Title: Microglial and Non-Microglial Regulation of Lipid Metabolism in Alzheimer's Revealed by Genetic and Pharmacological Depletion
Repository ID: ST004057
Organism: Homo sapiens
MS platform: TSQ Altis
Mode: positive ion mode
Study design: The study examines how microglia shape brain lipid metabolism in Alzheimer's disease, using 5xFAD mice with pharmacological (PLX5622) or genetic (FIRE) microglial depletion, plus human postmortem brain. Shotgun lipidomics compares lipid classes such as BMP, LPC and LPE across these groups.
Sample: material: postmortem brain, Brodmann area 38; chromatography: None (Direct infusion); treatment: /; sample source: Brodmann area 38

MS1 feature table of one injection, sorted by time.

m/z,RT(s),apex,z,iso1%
425.2,10,9.6e4,-,-
345.1,10,9.1e4,1,27
557.6,10,8.6e4,-,-
372.1,10,8.2e4,-,-
222.1,10,7.1e4,-,-
427.3,10,7.0e4,-,-
318.1,10,7.0e4,-,-
557.0,10,6.7e4,-,-
554.2,10,6.5e4,-,-
407.2,10,6.2e4,-,-
408.1,10,5.0e4,-,-
453.3,10,4.2e4,-,-
424.6,10,3.1e4,-,-
380.8,10,1.6e4,-,-
277.4,10,9.7e3,-,-
391.3,10,8.8e4,-,-
373.1,10,8.5e4,1,30
371.2,10,8.5e4,-,-
438.2,10,8.2e4,-,-
449.2,10,8.2e4,-,-
503.4,10,8.0e4,-,-
473.4,10,7.9e4,-,-
395.2,10,7.5e4,-,-
464.9,10,7.1e4,1,48
392.1,10,6.4e4,-,-
464.1,10,6.4e4,-,-
504.2,10,6.3e4,-,-
474.3,10,5.7e4,1,47
260.1,10,5.7e4,-,-
432.2,10,5.3e4,-,-
448.2,10,5.0e4,-,-
506.1,10,5.0e4,-,-
396.1,10,4.3e4,-,-
258.2,10,4.3e4,-,-
433.3,10,4.1e4,-,-
467.1,10,4.0e4,-,-
439.1,10,4.0e4,-,-
397.1,10,3.8e4,-,-
477.2,10,3.4e4,-,-
431.3,10,3.0e4,-,-
369.9,10,2.7e4,-,-
585.8,10,2.7e4,-,-
475.0,10,2.6e4,-,-
462.0,10,7.3e3,-,-
569.4,11,9.9e4,-,-
255.1,11,9.0e4,-,-
458.2,11,5.6e4,-,-
248.1,11,4.6e4,-,-
456.7,11,4.3e4,-,-
454.2,11,2.7e4,-,-
572.1,12,1.1e5,-,-
567.8,12,9.8e4,-,-
356.4,12,8.3e4,-,-
568.9,12,8.1e4,-,-
405.2,12,7.5e4,-,-
572.8,12,5.8e4,-,-
573.5,12,5.6e4,-,-
355.1,12,5.5e4,-,-
406.1,12,3.8e4,-,-
283.1,13,9.5e4,-,-
360.2,13,8.1e4,-,-
531.2,13,6.4e4,-,-
590.9,13,6.3e4,-,-
507.2,13,6.1e4,-,-
508.1,13,5.6e4,-,-
272.1,13,5.3e4,-,-
332.2,13,5.3e4,-,-
505.2,13,5.1e4,-,-
528.9,13,4.7e4,-,-
513.7,13,4.4e4,-,-
276.1,13,3.6e4,-,-
330.3,13,1.0e4,-,-
581.4,14,1.1e5,-,-
579.7,14,1.0e5,-,-
510.2,14,9.8e4,-,-
219.1,14,9.6e4,1,22
522.3,14,7.7e4,-,-
598.0,14,7.2e4,-,-
226.0,14,6.7e4,-,-
512.4,14,5.9e4,-,-
509.2,14,4.3e4,-,-
488.4,14,3.5e4,1,44
508.6,14,3.4e4,1,24
491.4,14,1.7e4,-,-
541.6,14,1.6e4,-,-
355.7,14,1.1e4,-,-
419.2,14,1.1e5,-,-
543.1,14,1.0e5,-,-
560.2,14,9.6e4,-,-
556.4,14,8.7e4,-,-
459.3,14,8.2e4,-,-
555.5,14,7.7e4,-,-
428.3,14,7.6e4,-,-
558.3,14,6.7e4,-,-
544.4,14,5.7e4,-,-
436.2,14,4.6e4,-,-
552.6,14,3.8e4,-,-
432.3,14,2.3e4,-,-
375.1,15,9.9e4,-,-
351.2,15,8.4e4,1,21
357.2,15,7.4e4,-,-
542.2,15,5.7e4,-,-
374.1,15,2.9e4,-,-
218.1,15,2.7e4,-,-
478.2,15,2.6e4,-,-
538.1,15,2.5e4,-,-
487.2,15,2.1e4,-,-
484.5,15,1.9e4,-,-
476.2,15,6.8e3,-,-
299.1,16,1.0e5,-,-
443.3,16,9.0e4,1,28
450.2,16,7.1e4,-,-
297.2,16,7.1e4,-,-
472.3,16,6.5e4,-,-
468.1,16,6.1e4,-,-
469.1,16,6.0e4,1,23
473.3,16,5.3e4,-,-
467.3,16,5.1e4,-,-
462.3,16,4.8e4,-,-
298.1,16,4.7e4,-,-
471.2,16,4.6e4,-,-
465.1,16,4.5e4,-,-
474.2,16,3.8e4,-,-
453.7,16,3.7e4,-,-
292.3,16,3.6e4,-,-
485.5,16,2.2e4,-,-
312.0,16,7.3e3,-,-
568.6,17,1.0e5,-,-
304.2,17,1.0e5,-,-
361.1,17,9.9e4,-,-
341.2,17,9.6e4,-,-
592.4,17,9.3e4,-,-
587.4,17,8.6e4,-,-
594.1,17,8.4e4,-,-
595.4,17,8.2e4,-,-
591.8,17,8.1e4,-,-
345.1,17,7.8e4,-,-
583.9,17,7.8e4,-,-
413.2,17,6.9e4,-,-
222.2,17,6.8e4,-,-
344.1,17,6.2e4,-,-
576.6,17,6.2e4,-,-
416.1,17,4.7e4,-,-
342.2,17,4.5e4,-,-
362.2,17,4.4e4,-,-
414.2,17,3.7e4,-,-
463.7,17,3.3e4,-,-
482.0,17,1.1e4,-,-
488.6,17,1.1e4,-,-
449.3,18,1.1e5,-,-
400.8,18,1.0e5,1,39
541.1,18,1.0e5,-,-
493.3,18,1.0e5,1,52
404.2,18,1.0e5,-,-
447.1,18,1.0e5,-,-
206.0,18,9.9e4,-,-
527.0,18,9.2e4,-,-
500.3,18,9.0e4,-,-
322.1,18,9.0e4,-,-
408.3,18,8.9e4,-,-
446.2,18,8.9e4,-,-
560.5,18,8.9e4,1,25
534.3,18,8.5e4,-,-
402.2,18,8.2e4,-,-
527.5,18,7.6e4,-,-
445.2,18,6.7e4,-,-
403.2,18,6.5e4,-,-
451.3,18,6.1e4,-,-
499.5,18,6.0e4,-,-
495.4,18,5.2e4,-,-
203.0,18,5.1e4,-,-
248.1,18,5.1e4,-,-
546.1,18,4.9e4,1,46
498.4,18,4.8e4,-,-
256.1,18,4.7e4,-,-
392.0,18,4.4e4,-,-
252.1,18,4.3e4,-,-
452.4,18,4.0e4,-,-
492.7,18,4.0e4,-,-
200.2,18,3.8e4,-,-
492.1,18,3.2e4,-,-
506.0,18,2.1e4,-,-
539.1,18,1.0e5,-,-
503.3,18,1.0e5,-,-
579.1,18,9.4e4,-,-
570.0,18,9.2e4,-,-
501.4,18,9.2e4,-,-
348.1,18,8.1e4,-,-
260.0,18,6.6e4,-,-
464.3,18,5.9e4,-,-
410.8,18,3.9e4,-,-
449.7,18,1.3e4,-,-
437.1,19,1.1e5,-,-
593.0,19,1.0e5,-,-
590.4,19,9.9e4,-,-
585.2,19,6.9e4,-,-
593.5,19,5.1e4,-,-
231.1,19,5.0e4,-,-
435.3,19,4.3e4,-,-
553.7,19,3.0e4,-,-
481.3,19,1.8e4,-,-
484.1,19,8.4e3,-,-
413.3,20,8.7e4,-,-
407.3,20,8.6e4,-,-
409.1,20,8.4e4,-,-
596.0,20,7.6e4,-,-
424.3,20,6.7e4,-,-
597.2,20,6.1e4,-,-
599.4,20,6.0e4,-,-
412.4,20,5.6e4,-,-
419.2,20,3.7e4,-,-
422.0,20,3.2e4,-,-
417.7,20,3.0e4,-,-
598.5,20,2.9e4,-,-
208.1,20,2.7e4,-,-
472.2,20,2.1e4,-,-
418.3,20,2.0e4,-,-
438.8,20,1.1e4,-,-
353.5,20,8.7e3,-,-
388.8,20,7.4e3,-,-
535.2,21,1.1e5,-,-
564.4,21,1.1e5,-,-
536.1,21,1.0e5,-,-
359.2,21,1.0e5,-,-
531.4,21,9.6e4,-,-
573.8,21,9.3e4,1,55
559.1,21,9.2e4,-,-
201.0,21,9.2e4,-,-
572.4,21,9.1e4,-,-
529.4,21,9.0e4,-,-
459.3,21,7.8e4,-,-
557.6,21,7.7e4,-,-
523.3,21,7.7e4,-,-
381.2,21,7.4e4,-,-
497.2,21,7.0e4,-,-
551.2,21,6.7e4,-,-
410.2,21,6.3e4,-,-
373.2,21,5.6e4,-,-
495.0,21,5.2e4,-,-
411.2,21,5.1e4,-,-
460.4,21,4.8e4,-,-
494.4,21,4.7e4,-,-
372.2,21,4.6e4,-,-
371.2,21,4.6e4,-,-
555.4,21,4.5e4,-,-
493.6,21,4.0e4,-,-
510.0,21,3.3e4,-,-
200.2,21,3.3e4,-,-
562.6,21,3.0e4,-,-
374.2,21,2.7e4,-,-
351.9,21,1.1e4,-,-
453.2,22,1.0e5,-,-
395.2,22,9.5e4,-,-
341.2,22,9.3e4,1,22
454.2,22,9.2e4,-,-
396.2,22,9.2e4,-,-
463.4,22,9.1e4,-,-
258.1,22,9.1e4,-,-
345.2,22,9.0e4,1,35
317.1,22,8.8e4,-,-
456.1,22,8.7e4,-,-
457.3,22,8.5e4,-,-
467.1,22,7.4e4,-,-
466.3,22,6.9e4,-,-
461.2,22,6.4e4,-,-
469.3,22,5.7e4,-,-
459.8,22,1.7e4,-,-
427.6,22,1.7e4,-,-
487.7,22,1.1e4,-,-
381.5,22,5.6e3,-,-
551.6,22,9.1e4,-,-
505.3,22,8.4e4,-,-
506.3,22,7.6e4,-,-
402.3,22,5.6e4,-,-
401.7,22,3.4e4,-,-
234.1,23,1.1e5,-,-
508.2,23,1.0e5,1,41
573.2,23,1.0e5,-,-
504.3,23,9.9e4,-,-
228.1,23,9.7e4,-,-
404.2,23,9.7e4,-,-
574.2,23,8.7e4,-,-
539.5,23,7.9e4,-,-
356.7,23,7.6e4,-,-
392.2,23,7.4e4,-,-
357.4,23,6.8e4,-,-
358.2,23,6.5e4,-,-
390.1,23,5.6e4,-,-
506.8,23,4.9e4,-,-
288.0,23,4.4e4,-,-
425.5,23,2.4e4,-,-
397.8,23,2.3e4,-,-
388.3,23,2.2e4,-,-
469.1,24,9.5e4,-,-
398.3,24,8.8e4,-,-
407.5,24,3.9e4,-,-
276.2,24,3.5e4,-,-
386.8,24,1.8e4,-,-
332.2,25,1.1e5,-,-
593.4,25,1.1e5,-,-
586.4,25,9.9e4,-,-
590.1,25,8.5e4,-,-
341.1,25,7.8e4,-,-
591.3,25,7.8e4,-,-
373.2,25,7.4e4,-,-
330.2,25,6.7e4,-,-
441.3,25,6.6e4,-,-
592.1,25,6.2e4,-,-
226.0,25,5.5e4,-,-
439.2,25,5.4e4,-,-
445.2,25,5.2e4,-,-
326.3,25,5.0e4,-,-
511.7,25,4.2e4,-,-
443.3,25,3.6e4,-,-
576.6,25,3.5e4,-,-
442.2,25,3.5e4,-,-
512.9,25,3.4e4,-,-
516.5,25,2.0e4,-,-
377.8,25,1.5e4,-,-
562.3,26,1.1e5,-,-
511.2,26,9.0e4,-,-
500.2,26,8.7e4,-,-
514.3,26,7.4e4,-,-
512.4,26,7.3e4,-,-
423.3,26,7.2e4,-,-
513.5,26,7.2e4,-,-
499.4,26,4.7e4,-,-
256.1,26,4.6e4,-,-
422.6,26,4.2e4,-,-
440.0,26,2.7e4,-,-
433.2,26,1.1e5,-,-
409.4,26,1.0e5,-,-
536.1,26,9.5e4,-,-
371.2,26,9.2e4,-,-
416.0,26,9.0e4,-,-
526.3,26,8.8e4,-,-
537.2,26,8.6e4,-,-
437.2,26,8.6e4,-,-
532.5,26,8.4e4,-,-
406.2,26,8.3e4,-,-
420.3,26,8.1e4,-,-
547.2,26,8.0e4,-,-
354.1,26,7.7e4,-,-
527.9,26,7.4e4,-,-
540.2,26,7.3e4,-,-
377.1,26,7.2e4,-,-
541.0,26,7.1e4,-,-
384.2,26,7.0e4,-,-
528.5,26,6.9e4,-,-
385.1,26,6.8e4,-,-
402.2,26,6.7e4,-,-
428.1,26,6.2e4,-,-
387.0,26,5.6e4,-,-
382.2,26,5.5e4,-,-
374.2,26,4.9e4,-,-
383.1,26,4.6e4,-,-
386.2,26,4.1e4,-,-
430.2,26,3.9e4,-,-
531.2,26,3.6e4,-,-
539.8,26,3.0e4,-,-
388.5,26,2.3e4,-,-
201.2,26,1.5e4,-,-
449.2,27,1.1e5,-,-
244.0,27,1.0e5,-,-
446.2,27,1.0e5,-,-
447.2,27,1.0e5,-,-
598.4,27,6.0e4,-,-
316.2,27,5.1e4,-,-
472.6,27,5.0e4,-,-
479.2,27,5.0e4,-,-
444.3,27,4.6e4,-,-
477.2,27,4.2e4,-,-
474.2,27,3.9e4,-,-
473.4,27,3.8e4,-,-
450.9,27,2.9e4,-,-
443.6,27,1.5e4,-,-
339.6,27,4.0e3,-,-
558.0,28,1.0e5,-,-
315.1,28,9.6e4,-,-
465.2,28,8.4e4,-,-
362.2,28,7.9e4,-,-
460.3,28,7.6e4,-,-
356.5,28,7.5e4,-,-
557.3,28,6.4e4,-,-
464.3,28,6.2e4,-,-
469.3,28,6.2e4,-,-
461.1,28,5.6e4,-,-
466.9,28,5.4e4,-,-
226.0,28,5.1e4,-,-
372.2,28,5.1e4,-,-
222.0,28,3.9e4,-,-
383.9,28,2.6e4,-,-
390.3,28,1.9e4,-,-
228.1,29,1.1e5,-,-
426.4,29,8.4e4,-,-
425.3,29,7.9e4,-,-
515.3,29,6.9e4,-,-
432.3,29,6.7e4,-,-
227.0,29,6.7e4,-,-
411.0,29,5.0e4,-,-
